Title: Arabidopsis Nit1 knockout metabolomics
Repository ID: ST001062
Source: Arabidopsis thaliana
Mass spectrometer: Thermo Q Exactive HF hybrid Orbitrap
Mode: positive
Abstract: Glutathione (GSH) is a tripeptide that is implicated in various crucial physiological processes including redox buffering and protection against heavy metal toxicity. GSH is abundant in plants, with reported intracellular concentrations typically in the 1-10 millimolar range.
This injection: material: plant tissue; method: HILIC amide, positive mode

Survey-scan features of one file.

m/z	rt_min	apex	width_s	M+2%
208.1699	0.95	9.0e5	2	-
485.2903	0.95	8.9e5	2	-
158.1541	0.96	6.1e6	2	-
176.0708	0.96	4.2e6	2	-
192.1385	0.96	2.0e6	2	-
502.3169	0.96	1.6e6	2	-
172.1697	0.96	1.5e6	2	-
202.1440	0.96	1.4e6	2	-
191.1644	0.96	1.1e6	3	13
167.1068	0.96	1.1e6	3	-
153.1024	0.96	1.0e6	2	-
288.2536	0.96	9.8e5	2	-
185.1175	0.96	8.8e5	2	8
130.0653	0.97	2.1e6	2	-
118.0652	0.97	1.9e6	8	-
239.1281	0.97	1.4e6	2	-
163.0755	0.97	8.6e5	2	-
332.2799	0.98	4.6e6	2	-
177.1487	0.98	4.3e6	2	-
217.1072	0.98	3.9e6	2	-
183.0783	0.98	2.0e6	2	-
191.1796	0.98	2.0e6	2	-
234.1338	0.98	1.6e6	2	-
169.0861	0.98	1.4e6	2	-
179.0639	0.98	9.3e5	2	-
376.3062	0.98	1.2e6	2	-
205.0975	0.98	1.1e6	2	-
121.0762	0.99	1.6e6	2	-
191.0817	0.99	1.5e6	2	-
239.0916	0.99	9.9e5	2	-
337.1987	0.99	9.8e5	2	-
73.0649	0.99	9.0e5	2	-
422.3746	1.00	1.2e6	2	-
228.0868	1.00	9.1e5	2	-
73.0649	1.01	5.8e6	2	-
554.5150	1.01	2.6e6	2	-
201.0660	1.01	2.3e6	2	-
225.9781	1.01	1.2e6	2	-
252.2171	1.01	8.5e5	2	-
258.1339	1.02	3.4e6	2	-
117.0911	1.02	1.1e6	3	-
189.1487	1.02	8.8e5	2	-
180.1596	1.02	5.2e6	2	-
107.0704	1.02	3.1e6	2	-
247.1542	1.02	1.6e6	2	-
264.1808	1.02	1.6e6	2	-
600.4176	1.02	1.3e6	2	-
88.0758	1.03	3.0e6	4	-
279.1562	1.03	2.9e6	2	-
256.0802	1.03	1.2e6	2	-
170.1001	1.03	9.8e5	2	-
432.2384	1.03	8.8e5	3	-
239.1280	1.04	2.8e6	2	-
256.1545	1.04	1.7e6	2	-
279.0937	1.04	9.1e5	2	-
214.1803	1.05	3.0e6	2	-
146.0602	1.05	1.1e6	2	-
160.0758	1.05	1.0e6	2	-
204.1420	1.05	9.6e5	2	-
166.1440	1.05	7.5e6	2	-
183.1018	1.05	3.2e6	2	-
107.0704	1.05	2.9e6	3	-
89.0598	1.05	2.1e6	3	-
218.1389	1.05	1.8e6	2	-
102.1279	1.06	3.8e6	4	-
200.1648	1.06	2.0e6	2	-
118.0652	1.06	1.9e6	16	-
141.0547	1.06	1.6e6	2	-
130.1592	1.06	1.6e6	17	-
176.0708	1.06	1.0e6	2	-
243.9955	1.06	1.0e6	2	-
216.1419	1.06	9.7e5	2	-
173.1650	1.07	4.4e6	2	-
142.1228	1.07	1.1e6	3	-
235.1367	1.07	1.1e6	2	-
128.1071	1.07	9.3e5	4	-
172.0970	1.08	1.9e6	2	-
309.2275	1.08	9.4e5	3	-
247.1841	1.08	3.7e6	2	-
224.1081	1.08	2.0e6	2	-
138.1279	1.08	1.7e6	2	-
128.0529	1.09	2.2e6	2	-
237.1092	1.09	1.0e6	2	-
119.0527	1.10	8.0e6	2	5
205.0974	1.10	4.5e6	2	-
135.1017	1.10	4.1e6	2	-
111.0918	1.10	9.1e5	5	-
179.0350	1.11	3.9e6	2	-
223.0936	1.11	3.8e6	2	11
355.0641	1.11	3.0e6	2	-
71.9905	1.11	2.4e6	2	-
118.0686	1.11	1.3e6	2	-
200.0178	1.11	1.2e6	2	-
98.0602	1.11	8.8e5	2	-
607.2923	1.12	6.1e6	2	-
172.1334	1.12	3.8e6	2	-
164.0200	1.12	3.1e6	2	-
111.1170	1.13	2.7e6	2	-
151.0868	1.13	1.4e6	2	-
145.0974	1.13	1.3e6	2	-
258.0114	1.13	1.3e6	2	-
570.5102	1.13	1.2e6	2	-
269.1751	1.13	9.0e5	2	-
180.0691	1.14	5.3e6	2	4
80.0496	1.14	4.7e6	2	-
159.1130	1.14	3.6e6	2	-
230.2118	1.14	9.3e5	2	-
124.0759	1.15	4.2e6	2	-
131.0527	1.15	3.5e6	2	-
103.0578	1.15	1.5e6	2	-
138.1126	1.16	6.8e6	2	1
116.0708	1.16	5.3e6	2	-
193.1438	1.16	5.1e6	2	-
103.0755	1.16	2.8e6	2	-
89.0598	1.16	2.3e6	1	-
260.0591	1.16	1.7e6	2	-
210.1703	1.16	1.4e6	2	-
117.1024	1.16	1.4e6	2	-
128.1071	1.16	9.5e5	3	-
282.0411	1.16	8.6e5	2	-
102.1279	1.17	3.7e6	8	-
216.1960	1.17	4.0e6	2	-
244.1911	1.17	1.5e6	2	-
92.0370	1.17	1.3e6	2	-
177.0946	1.17	1.2e6	2	-
97.0762	1.17	1.0e6	3	-
146.9804	1.17	9.9e5	8	-
205.1372	1.18	3.1e6	2	-
124.0395	1.18	2.5e6	2	-
144.9824	1.18	2.1e6	8	-
154.1228	1.18	1.9e6	2	-
165.1123	1.18	1.2e6	2	-
182.0613	1.18	9.2e5	2	-
126.0915	1.19	4.3e6	2	-
186.1127	1.19	2.6e6	2	-
130.0864	1.19	2.0e6	2	-
96.0809	1.19	1.6e6	2	-
161.0789	1.19	1.3e6	2	-
88.0758	1.20	6.0e6	5	-
418.0816	1.20	2.9e6	2	13
321.1669	1.20	2.7e6	2	-
416.0659	1.20	2.5e6	2	-
123.1170	1.20	2.0e6	2	-
147.0474	1.20	1.7e6	2	-
169.1225	1.20	1.0e6	2	-
107.0857	1.20	8.6e5	2	-
179.0738	1.21	5.5e6	2	-
158.0272	1.21	3.3e6	6	-
158.0965	1.21	3.1e6	3	-
184.0195	1.21	2.0e6	2	-
221.0923	1.22	7.7e6	2	-
63.9982	1.22	2.4e6	3	-
65.0059	1.22	1.5e6	2	-
117.0370	1.22	1.3e6	2	-
219.1050	1.22	1.3e6	2	-
145.1209	1.22	9.9e5	2	-
147.0605	1.22	4.0e6	2	-
130.1592	1.22	1.8e6	9	-
85.0108	1.22	1.6e6	3	-
81.0336	1.22	1.4e6	2	-
75.0264	1.22	1.2e6	2	-
447.3469	1.22	8.6e5	2	-
82.0651	1.23	2.3e6	3	-
245.1322	1.23	2.3e6	2	-
146.5492	1.23	1.1e6	4	-
145.5802	1.23	1.1e6	3	-
149.0743	1.24	4.3e6	3	-
102.1279	1.25	4.0e6	6	-
210.0620	1.25	1.3e6	2	-
334.0707	1.25	9.1e5	2	-
175.0868	1.25	4.9e6	2	-
157.0837	1.25	2.4e6	2	-
130.0653	1.25	1.4e6	2	-
152.1283	1.26	6.3e6	2	-
135.1017	1.26	5.3e6	2	-
117.0911	1.26	2.3e6	2	-
160.0758	1.26	2.0e6	2	-
792.5626	1.27	5.3e6	2	17
585.4519	1.28	2.5e6	2	-
769.4867	1.29	1.4e6	2	-
103.0867	1.29	1.2e6	2	-
139.0867	1.30	1.1e6	3	-
227.1756	1.31	5.8e6	2	-
88.0759	1.31	2.7e6	4	-
172.0969	1.31	1.9e6	3	-
236.1140	1.31	1.9e6	2	-
104.0707	1.31	1.5e6	2	-
138.0663	1.31	9.2e5	2	-
142.0864	1.32	3.0e6	3	-
230.1754	1.32	2.9e6	2	-
212.1648	1.32	2.6e6	2	-
143.1180	1.32	1.1e6	2	-
200.1283	1.34	6.3e6	2	-
264.0297	1.35	3.4e6	2	-
102.0551	1.35	1.4e6	6	-
366.0768	1.35	1.4e6	2	-
282.0290	1.35	1.1e6	2	-
193.1260	1.35	5.1e6	1	-
250.0027	1.35	4.8e6	1	-
270.0092	1.35	3.8e6	1	-
114.0551	1.35	3.7e6	3	-
198.1491	1.35	1.9e6	2	-
216.1597	1.35	1.6e6	1	-
184.1334	1.35	1.3e6	1	-
250.0138	1.35	1.1e6	2	-
202.1439	1.35	8.7e5	2	-
129.1024	1.35	8.5e5	2	-
96.0445	1.36	7.7e6	2	-
142.1228	1.36	4.8e6	2	-
160.0758	1.36	3.1e6	3	-
221.1209	1.36	2.8e6	2	-
124.1122	1.36	2.4e6	2	-
224.0234	1.36	2.3e6	2	-
209.0810	1.36	1.8e6	2	-
153.0911	1.36	1.8e6	2	-
152.1071	1.36	1.7e6	2	-
135.0475	1.36	1.5e6	3	-
125.0962	1.36	1.4e6	2	-
107.0856	1.36	1.3e6	2	-
165.1123	1.36	1.2e6	1	-
203.1103	1.36	1.2e6	2	-
181.0973	1.36	1.1e6	2	-
176.0707	1.36	9.9e5	2	-
236.0234	1.36	9.5e5	1	-
306.0976	1.37	7.6e6	2	-
180.0691	1.37	7.1e6	2	-
335.1605	1.37	6.2e6	1	-
162.0407	1.37	4.4e6	2	-
178.0357	1.37	3.9e6	9	7
130.0652	1.37	2.9e6	2	-
137.0598	1.37	2.8e6	3	-
219.0767	1.37	2.6e6	2	-
333.1336	1.37	1.9e6	2	-
116.0707	1.37	1.8e6	2	-
252.0183	1.37	1.7e6	2	-
207.1054	1.37	1.4e6	2	-
128.1071	1.37	1.4e6	2	-
438.1762	1.37	1.4e6	1	-
296.0249	1.37	1.3e6	1	-
303.1231	1.37	1.3e6	3	-
163.0424	1.37	1.2e6	1	-
182.0814	1.37	1.1e6	2	-
403.1394	1.37	9.9e5	2	-
132.1020	1.37	9.7e5	2	-
266.0341	1.37	5.9e6	2	15
156.1021	1.37	5.5e6	2	-
251.0885	1.37	3.4e6	2	-
130.0500	1.37	3.2e6	2	-
174.1127	1.37	3.0e6	2	-
212.0234	1.37	3.0e6	2	-
321.1482	1.37	2.4e6	2	-
191.0851	1.37	2.0e6	1	-
112.0394	1.37	1.5e6	1	-
195.9922	1.37	1.4e6	2	-
139.0755	1.37	1.1e6	2	-
111.0554	1.37	1.1e6	2	-
194.0671	1.38	2.1e6	1	-
159.1129	1.38	1.5e6	2	-
60.0447	1.38	1.0e6	2	-
610.2134	1.39	7.1e6	2	6
760.5128	1.39	5.6e6	3	-
573.4884	1.39	3.4e6	3	-
762.5277	1.39	3.3e6	3	-
229.0709	1.39	2.7e6	2	-
593.1867	1.39	2.0e6	2	7
575.5039	1.39	1.9e6	3	-
264.1081	1.39	1.8e6	2	-
192.0769	1.39	1.4e6	2	-
743.4863	1.39	1.4e6	3	-
579.5353	1.39	1.3e6	4	12
764.5428	1.39	1.3e6	3	-
63.9069	1.39	1.1e6	2	-
745.5011	1.39	8.6e5	3	-
162.0584	1.39	8.5e5	2	-
84.0445	1.40	7.4e6	2	-
571.4726	1.40	5.6e6	3	-
256.1756	1.40	5.5e6	2	-
212.1495	1.40	2.9e6	2	-
549.4883	1.40	1.1e6	3	-
300.2020	1.40	6.1e6	2	-
207.0654	1.40	4.4e6	4	-
374.1448	1.40	2.2e6	3	-
283.1753	1.40	1.4e6	2	-
351.1079	1.40	1.3e6	2	-
354.0679	1.41	4.3e6	3	7
524.1767	1.41	1.5e6	2	4
344.2283	1.42	5.6e6	3	2
164.0741	1.42	2.2e6	2	5
146.0635	1.43	5.0e6	18	-
102.1279	1.43	4.7e6	24	-
279.1376	1.43	4.2e6	2	4
221.0923	1.43	3.8e6	2	-
149.0745	1.43	3.0e6	2	5
130.1591	1.43	2.3e6	12	-
61.0399	1.43	9.8e5	4	-
388.2545	1.43	4.1e6	3	3
79.0213	1.43	2.7e6	1	13
163.1330	1.43	2.2e6	9	-
332.3315	1.43	1.2e6	3	-
261.1270	1.43	1.2e6	2	-
72.0445	1.44	1.4e6	2	-
79.0213	1.45	7.1e6	2	5
168.1232	1.45	5.9e6	2	-
191.0817	1.45	4.2e6	3	-
432.2808	1.45	2.8e6	3	3
116.0529	1.46	2.4e6	1	-
61.0399	1.46	1.0e6	3	-
476.3071	1.46	9.9e5	5	-
131.0816	1.47	1.0e6	3	-
118.0652	1.49	1.9e6	11	-
202.0332	1.50	1.0e6	2	-
146.0603	1.50	2.5e6	3	-
163.1330	1.50	2.4e6	24	-
118.0863	1.50	1.4e6	3	-
252.0184	1.51	3.6e6	4	13
203.1103	1.52	9.7e5	4	-
158.0272	1.54	4.8e6	4	-
61.0399	1.56	1.0e6	7	-
410.1307	1.57	1.0e6	5	9
158.0272	1.58	3.5e6	3	-
166.0357	1.58	2.4e6	3	10
88.0758	1.59	2.9e6	4	-
123.0554	1.61	1.8e6	6	-
116.0708	1.61	2.2e6	3	88
195.1230	1.61	1.6e6	8	-
145.0762	1.61	1.2e6	2	-
191.0817	1.62	5.3e6	3	-
121.9663	1.63	3.3e6	2	-
103.9557	1.65	5.5e6	2	43
158.0272	1.65	3.7e6	7	-
88.0758	1.65	2.9e6	4	-
123.9645	1.65	1.8e6	3	-
104.0707	1.65	1.7e6	2	-
126.0551	1.65	9.4e5	6	-
470.2027	1.66	1.4e6	4	3
61.0399	1.66	9.9e5	5	-
102.1279	1.67	4.0e6	20	-
151.0789	1.67	1.3e6	3	-
139.0504	1.68	4.7e6	7	-
130.1592	1.68	1.8e6	8	-
118.0654	1.68	1.7e6	2	-
121.0398	1.69	2.7e6	3	20
322.0926	1.69	1.4e6	4	-
96.0445	1.71	1.3e6	2	-
92.0370	1.71	1.2e6	4	-
302.1238	1.71	8.9e5	8	-
214.2530	1.72	5.1e6	3	1
290.0696	1.72	1.2e6	5	5
230.2481	1.74	1.9e6	3	-
130.1592	1.75	1.8e6	2	-
116.0708	1.77	1.1e6	9	-
813.2584	1.78	1.8e6	16	-
87.0555	1.79	4.0e6	2	-
633.2926	1.79	1.2e6	12	10
158.0272	1.81	4.1e6	5	-
206.1213	1.81	2.5e6	3	6
87.0555	1.82	2.3e6	5	-
61.0399	1.82	9.9e5	9	-
118.0653	1.84	1.8e6	5	-
387.2019	1.87	1.4e6	4	-
278.1504	1.87	1.1e6	5	-
808.3030	1.89	6.6e6	10	12
517.1709	1.89	1.6e6	10	6
92.0370	1.89	1.1e6	3	-
137.0632	1.90	5.5e6	3	4
130.1592	1.90	1.7e6	10	-
118.0654	1.90	1.7e6	4	-
87.0554	1.92	1.1e6	4	-
303.1343	1.92	1.0e6	4	-
122.0965	1.94	5.7e6	3	-
130.1592	1.94	1.7e6	3	-
535.1816	1.96	7.3e6	8	7
168.0657	1.96	1.5e6	22	-
118.0651	1.97	5.0e6	2	-
91.0543	1.97	3.3e6	2	-
144.1748	1.99	2.3e6	3	-
180.1020	2.00	1.9e6	3	-
201.1421	2.00	9.8e5	3	-
598.2502	2.01	8.6e5	2	-
133.1012	2.01	1.7e6	2	-
118.0652	2.02	7.9e6	7	-
147.0441	2.02	7.5e6	6	-
91.0543	2.02	6.0e6	6	-
419.1553	2.02	2.6e6	7	-
179.0703	2.02	2.0e6	6	5
202.1261	2.02	1.9e6	6	-
457.1108	2.03	5.0e6	8	7
137.0599	2.03	3.8e6	7	-
109.0455	2.03	3.3e6	5	-
119.0493	2.03	1.2e6	7	-
109.2939	2.03	1.0e6	7	-
109.0431	2.04	5.4e6	4	-
102.1279	2.04	3.9e6	2	-
105.0336	2.04	1.9e6	2	-
161.0632	2.05	2.3e6	4	-
179.0739	2.05	2.0e6	5	5
127.1231	2.06	1.4e6	2	-
155.0703	2.07	7.8e6	5	-
123.0442	2.07	2.4e6	5	-
105.0337	2.07	2.4e6	3	-
